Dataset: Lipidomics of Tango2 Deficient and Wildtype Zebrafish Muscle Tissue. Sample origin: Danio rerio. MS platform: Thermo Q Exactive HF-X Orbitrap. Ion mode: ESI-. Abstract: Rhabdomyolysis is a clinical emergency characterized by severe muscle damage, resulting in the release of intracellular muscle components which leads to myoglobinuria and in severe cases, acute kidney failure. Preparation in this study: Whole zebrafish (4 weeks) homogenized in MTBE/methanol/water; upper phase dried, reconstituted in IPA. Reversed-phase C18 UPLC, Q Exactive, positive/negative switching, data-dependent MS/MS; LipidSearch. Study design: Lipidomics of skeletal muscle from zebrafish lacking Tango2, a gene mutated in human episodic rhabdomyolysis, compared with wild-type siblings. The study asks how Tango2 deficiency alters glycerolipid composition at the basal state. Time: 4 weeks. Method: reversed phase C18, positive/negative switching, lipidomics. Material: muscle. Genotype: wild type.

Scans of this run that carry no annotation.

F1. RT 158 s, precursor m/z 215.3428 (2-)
57.819 2
59.013 2
60.570 4
75.305 2
86.928 2
105.088 2
116.995 2
122.894 4
125.872 100
126.880 7
127.869 7
128.995 5
146.164 2
153.128 4
157.863 33
159.042 5
166.992 10
170.870 6
182.859 9
194.987 17
195.006 5
197.118 5
219.112 11
236.199 2

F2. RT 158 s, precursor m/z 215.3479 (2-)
59.728 2
60.808 4
70.039 2
75.048 2
85.446 2
122.893 3
125.872 100
126.881 9
127.870 5
128.995 6
153.128 3
157.863 26
159.041 3
164.996 2
166.992 13
167.012 2
170.871 4
171.102 3
181.142 2
182.860 6
192.687 2
192.864 2
194.987 18
195.006 4
197.118 4

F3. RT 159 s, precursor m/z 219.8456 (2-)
60.574 1
129.867 2
160.841 4
166.866 1
184.877 1
201.835 2
201.879 1
202.887 2
219.845 100

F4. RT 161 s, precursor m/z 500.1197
59.013 4
60.926 3
60.929 3
78.958 3
104.934 2
125.872 67
126.880 29
141.867 12
155.883 5
157.862 13
159.878 2
168.891 10
197.894 3
214.049 4
250.810 2
259.245 5
303.234 50
427.091 100
459.994 2
500.118 3

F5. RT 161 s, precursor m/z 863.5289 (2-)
178.784 15
213.014 19
215.591 92
215.618 100
301.661 33
328.653 18
435.015 22
476.669 19
580.048 20
669.899 16
1079.438 17
1302.932 18

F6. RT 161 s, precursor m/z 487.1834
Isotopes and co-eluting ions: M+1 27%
73.040 68
85.040 8
173.058 9
252.128 5
259.078 5
259.107 100
403.450 5
457.911 6
487.183 63

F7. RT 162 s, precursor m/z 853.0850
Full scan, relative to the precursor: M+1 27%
60.926 5
60.928 8
213.014 10
215.060 78
646.803 6
853.088 100

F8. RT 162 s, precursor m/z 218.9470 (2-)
59.522 10
60.744 25
69.823 12
75.210 13
127.870 17
128.870 20
129.867 30
132.990 19
135.025 14
142.992 14
154.992 17
155.030 12
158.893 13
160.842 43
170.987 46
174.990 100
175.038 33
178.993 48
190.993 26
198.982 43
199.001 63
201.835 38
201.880 12
215.939 30
215.966 88

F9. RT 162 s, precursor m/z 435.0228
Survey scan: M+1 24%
60.923 1
119.122 1
130.085 1
152.995 1
327.006 2
347.014 2
367.018 1
395.006 1
415.011 2
428.774 1
435.023 100

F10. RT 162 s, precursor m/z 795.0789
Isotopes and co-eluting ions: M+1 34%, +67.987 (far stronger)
60.919 68
99.135 29
628.806 37
702.242 60
795.074 100

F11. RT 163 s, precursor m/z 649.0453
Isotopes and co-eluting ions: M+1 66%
78.958 2
126.933 1
179.821 1
213.014 3
215.190 21
347.011 2
367.017 3
435.023 22
580.056 2
629.038 4
649.046 100

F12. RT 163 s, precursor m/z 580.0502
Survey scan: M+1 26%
76.894 1
138.082 1
215.276 4
367.036 9
491.048 2
492.343 1
540.049 1
559.038 2
560.039 2
580.050 100

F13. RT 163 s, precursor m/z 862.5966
60.924 100
213.015 86
433.461 35
436.014 33
702.581 38

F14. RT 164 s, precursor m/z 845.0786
60.921 85
82.887 29
154.048 27
183.154 34
301.705 100
680.885 29
702.542 52
712.096 35
845.073 86

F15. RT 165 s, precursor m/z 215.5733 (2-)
60.834 3
66.278 1
67.199 1
80.916 1
105.045 2
113.240 1
116.995 2
122.893 2
125.873 100
126.880 7
127.870 4
128.995 2
143.471 1
153.128 3
157.863 31
159.043 3
166.992 5
170.871 5
171.101 2
182.861 3
194.987 9
195.006 3
197.118 3

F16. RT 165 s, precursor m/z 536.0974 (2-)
60.837 19
61.050 7
68.529 6
73.131 7
78.786 7
79.544 7
125.872 56
126.881 13
155.883 7
157.863 11
194.380 8
215.341 84
215.367 16
279.234 8
311.646 8
427.090 100
488.565 7

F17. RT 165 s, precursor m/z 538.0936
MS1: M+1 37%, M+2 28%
55.953 9
125.873 27
126.880 15
127.869 69
128.878 22
143.865 11
159.861 13
253.218 56
427.091 42
429.088 100

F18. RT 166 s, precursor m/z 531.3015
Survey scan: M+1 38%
60.923 2
83.885 1
96.959 6
295.707 1
305.249 2
306.253 7
531.301 100

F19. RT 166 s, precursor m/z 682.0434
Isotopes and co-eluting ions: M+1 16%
78.091 4
143.011 18
213.015 35
219.120 15
239.011 9
283.949 4
427.090 6
452.041 5
453.034 100
650.057 10
682.041 46

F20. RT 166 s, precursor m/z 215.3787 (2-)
55.150 1
57.881 1
60.828 3
122.893 2
125.872 100
126.880 7
127.869 4
128.995 4
153.128 4
157.863 31
159.043 3
166.992 7
167.011 2
170.870 3
174.999 3
182.859 7
194.987 14
195.006 4
197.117 2
215.380 20

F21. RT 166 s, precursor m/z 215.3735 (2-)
56.062 1
60.572 1
61.745 1
109.200 1
110.613 1
122.894 3
125.872 100
126.880 7
127.870 4
128.995 5
139.470 1
153.128 2
157.863 29
159.042 2
166.992 6
170.871 5
182.860 4
186.999 2
194.987 13
195.007 4
197.119 3
219.101 8

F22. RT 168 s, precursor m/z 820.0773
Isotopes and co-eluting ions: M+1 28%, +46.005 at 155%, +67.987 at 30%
90.900 16
121.937 15
410.396 15
510.074 20
529.005 21
820.078 100

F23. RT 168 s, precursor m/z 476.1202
78.958 2
125.873 18
126.880 8
140.011 2
141.868 4
155.883 2
157.863 4
168.891 3
196.038 5
214.048 2
279.233 100
403.091 38

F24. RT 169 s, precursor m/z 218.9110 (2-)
52.673 11
55.658 11
60.782 16
61.987 13
100.685 11
102.013 13
107.951 11
113.150 11
127.870 20
129.867 17
135.025 15
139.904 10
158.893 15
160.841 30
170.987 26
174.989 88
175.037 29
178.992 49
190.992 37
198.982 49
198.999 50
201.834 30
202.887 15
215.630 33
215.656 100

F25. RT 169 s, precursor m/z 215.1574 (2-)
55.390 2
60.810 6
73.988 2
78.918 3
114.254 2
115.979 2
116.995 4
122.745 2
122.893 3
125.873 100
126.881 7
127.869 4
128.996 6
140.505 2
153.128 5
155.741 2
157.863 25
159.042 5
166.992 12
170.870 4
171.103 3
175.001 5
182.860 9
186.999 2
194.987 21
195.005 4
197.118 4
231.639 3

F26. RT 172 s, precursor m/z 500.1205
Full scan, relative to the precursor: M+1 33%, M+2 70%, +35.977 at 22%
51.966 1
60.914 2
60.917 1
125.872 46
126.880 20
141.868 9
155.883 4
157.863 10
159.878 2
160.841 1
168.891 7
197.894 2
215.100 15
286.207 1
303.234 4
353.995 1
427.091 100
480.005 2
500.123 2

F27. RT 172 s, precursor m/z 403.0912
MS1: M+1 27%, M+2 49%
125.872 27
126.880 67
131.131 1
137.954 1
157.862 4
189.103 1
196.886 1
277.218 1
382.989 1
403.091 100

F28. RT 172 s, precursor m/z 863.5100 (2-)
60.921 92
91.895 43
92.211 39
213.015 59
250.146 42
301.709 100
423.743 47
702.571 81
749.735 45
883.742 45

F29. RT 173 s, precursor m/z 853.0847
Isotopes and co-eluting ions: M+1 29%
60.927 18
60.930 10
182.161 7
213.015 12
215.043 21
215.069 100
301.704 17
334.372 8
573.284 8
821.614 10
853.091 73

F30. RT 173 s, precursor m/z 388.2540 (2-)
60.630 2
60.633 1
64.346 1
79.957 7
79.961 1
106.980 3
124.006 2
171.239 1
199.853 1
217.505 5
217.532 4
247.717 1
339.514 2
388.254 100

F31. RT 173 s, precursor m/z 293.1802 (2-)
50.203 1
59.148 1
60.630 2
67.634 1
71.626 1
71.766 1
96.959 50
147.081 1
188.408 1
217.507 7
252.988 4
272.997 4
293.180 100
297.617 1

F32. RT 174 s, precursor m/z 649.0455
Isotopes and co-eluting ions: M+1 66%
64.073 1
64.919 1
104.945 1
127.869 2
154.061 4
213.015 3
215.184 17
215.210 4
287.241 2
294.824 1
347.013 2
367.014 1
387.029 2
415.710 2
435.023 22
555.390 2
580.051 3
629.045 3
649.047 100

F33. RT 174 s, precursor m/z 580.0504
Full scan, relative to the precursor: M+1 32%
70.002 1
78.872 1
78.958 1
128.936 1
330.191 1
355.262 1
367.035 10
491.045 2
559.038 3
560.042 2
580.050 100

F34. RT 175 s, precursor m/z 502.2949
60.922 2
60.925 3
64.946 2
78.958 3
125.872 2
126.880 2
127.869 68
128.877 32
143.864 11
144.871 2
157.880 5
159.859 15
161.875 4
162.838 2
170.888 9
184.238 2
185.099 2
196.037 5
234.827 2
277.218 12
280.175 2
305.249 50
305.286 3
411.214 2
429.088 100
430.091 6
482.012 2
502.297 3

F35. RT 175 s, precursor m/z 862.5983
62.041 78
80.018 73
183.019 78
213.014 100
274.043 76
490.147 87

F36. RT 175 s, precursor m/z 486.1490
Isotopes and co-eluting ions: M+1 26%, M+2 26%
79.084 7
103.919 19
122.893 15
123.901 20
141.912 15
148.909 29
164.059 9
180.936 81
277.217 9
369.129 100
392.888 9
413.118 28

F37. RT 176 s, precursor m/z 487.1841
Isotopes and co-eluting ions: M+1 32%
60.922 7
60.926 11
62.048 6
73.040 65
85.040 6
123.105 6
148.909 6
173.059 9
180.934 13
221.039 5
259.106 100
370.132 13
436.440 7
487.184 59

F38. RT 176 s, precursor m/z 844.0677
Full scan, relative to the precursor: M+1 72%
60.431 25
60.572 38
99.322 24
126.326 25
129.857 23
219.102 100
491.596 22

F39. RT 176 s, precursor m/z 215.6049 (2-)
57.600 2
59.245 3
60.570 4
63.103 2
64.940 2
81.459 2
81.957 2
105.963 2
109.771 2
125.872 100
126.880 8
128.815 3
128.847 2
128.995 6
130.993 3
153.128 4
157.862 30
166.993 6
170.871 3
194.988 17
195.007 4
197.118 4
219.106 11

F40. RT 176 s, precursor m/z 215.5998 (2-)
57.119 2
59.773 2
60.926 4
60.929 3
116.995 3
125.872 100
126.880 8
127.870 5
128.995 5
153.129 5
157.863 29
164.554 2
166.992 8
170.870 3
171.103 3
182.861 4
185.242 2
194.988 16
195.006 5
197.119 5
219.095 5

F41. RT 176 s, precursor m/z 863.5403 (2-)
137.090 24
161.931 27
169.216 23
347.011 24
435.017 100
471.573 25
581.052 30
649.051 30
682.029 32
702.383 41

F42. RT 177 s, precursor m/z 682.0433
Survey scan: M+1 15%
143.011 17
213.014 38
215.220 16
215.246 42
229.009 4
257.021 4
268.971 5
453.034 100
602.778 4
650.059 8
682.043 49

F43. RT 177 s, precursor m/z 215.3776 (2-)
53.490 3
59.746 3
60.806 6
102.041 3
122.893 4
125.873 100
126.880 6
127.870 4
128.995 7
142.159 3
157.862 27
159.042 6
166.153 3
166.992 16
170.870 5
171.103 5
182.860 11
194.987 24
195.007 7
197.118 6

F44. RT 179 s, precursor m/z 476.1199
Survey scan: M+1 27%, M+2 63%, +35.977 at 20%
60.924 2
78.958 1
125.872 58
126.880 25
141.868 13
155.883 6
157.863 11
159.878 2
168.891 8
196.038 1
197.895 2
279.234 16
403.091 100
476.121 3

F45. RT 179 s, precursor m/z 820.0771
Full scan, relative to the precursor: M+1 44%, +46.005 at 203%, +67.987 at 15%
60.622 23
82.461 13
138.683 17
217.709 92
250.178 14
461.385 14
820.070 100

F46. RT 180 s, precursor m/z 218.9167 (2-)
54.462 12
60.699 14
60.702 15
72.942 12
86.053 12
129.866 21
132.990 17
154.992 26
160.842 22
170.987 42
171.003 14
174.990 87
175.038 28
178.993 45
179.011 13
190.993 26
198.982 52
199.000 70
199.018 19
201.835 20
216.432 100

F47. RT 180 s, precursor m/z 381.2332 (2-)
60.850 5
96.959 32
122.974 2
125.873 2
153.730 2
154.053 4
208.075 5
215.282 20
215.308 4
240.066 5
241.031 2
300.992 2
301.709 3
320.995 2
340.983 10
361.006 5
381.233 100
391.837 2

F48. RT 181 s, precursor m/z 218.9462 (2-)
51.685 8
53.005 9
60.744 16
60.747 13
67.963 8
79.528 9
129.867 14
132.990 19
134.478 9
141.503 9
160.841 26
170.987 37
174.990 80
175.037 24
178.993 45
190.992 20
198.982 36
199.000 50
201.835 15
215.957 100

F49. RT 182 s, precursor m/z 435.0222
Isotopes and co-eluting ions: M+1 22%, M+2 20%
99.925 1
152.995 2
215.213 9
255.234 2
327.009 3
328.982 1
347.010 2
374.984 1
395.002 1
411.084 1
415.012 2
435.023 100

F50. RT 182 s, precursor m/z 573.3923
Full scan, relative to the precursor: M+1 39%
215.185 12
215.211 59
288.293 100
541.275 5

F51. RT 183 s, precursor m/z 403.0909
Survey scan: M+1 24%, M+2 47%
96.024 1
125.872 32
126.880 86
157.863 7
189.103 1
220.111 1
277.218 2
294.994 1
314.988 2
347.027 1
362.986 3
382.993 2
386.275 1
403.090 100
